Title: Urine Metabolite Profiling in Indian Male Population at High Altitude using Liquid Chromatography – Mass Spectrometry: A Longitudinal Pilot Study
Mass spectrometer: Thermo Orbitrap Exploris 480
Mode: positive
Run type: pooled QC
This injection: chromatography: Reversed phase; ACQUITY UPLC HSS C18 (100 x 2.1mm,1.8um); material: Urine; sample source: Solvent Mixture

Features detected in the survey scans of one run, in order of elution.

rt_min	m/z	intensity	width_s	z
6.80	362.1750	2.5e6	6	-
6.80	230.0928	2.0e6	5	-
6.82	432.3479	8.0e6	3	-
6.82	362.2000	6.0e6	4	1
6.82	603.3133	4.6e6	6	-
6.82	384.1483	3.1e6	7	-
6.82	375.2022	2.3e6	13	-
6.82	593.2355	2.3e6	9	-
6.82	223.1333	1.9e6	7	-
6.83	151.0755	1.4e7	3	-
6.83	460.2187	9.2e6	6	1
6.83	346.2052	8.4e6	4	1
6.83	226.3723	6.4e6	7	-
6.83	205.1226	3.1e6	5	-
6.83	264.1633	2.5e6	8	-
6.85	297.1449	1.7e7	4	-
6.85	181.0862	1.7e7	4	-
6.85	265.1438	1.6e7	5	-
6.85	330.1739	1.4e7	4	1
6.85	247.1332	1.3e7	5	-
6.85	463.1584	8.0e6	5	-
6.85	163.0756	7.3e6	4	-
6.85	346.2231	5.6e6	5	-
6.85	269.1752	3.7e6	10	-
6.85	554.2353	3.6e6	4	-
6.85	342.1917	3.2e6	6	-
6.85	372.1846	3.1e6	14	-
6.85	372.1481	3.1e6	7	-
6.85	275.1858	2.9e6	5	-
6.85	358.1687	2.5e6	5	-
6.87	207.1052	1.9e7	5	-
6.87	228.1962	1.6e7	4	-
6.87	209.1175	1.3e7	5	-
6.87	452.1922	1.3e7	7	1
6.87	450.1767	1.2e7	6	1
6.87	176.0708	7.7e6	6	-
6.87	164.0378	4.7e6	11	-
6.87	247.1697	3.9e6	8	-
6.87	267.1958	3.4e6	23	-
6.87	245.1176	3.4e6	11	-
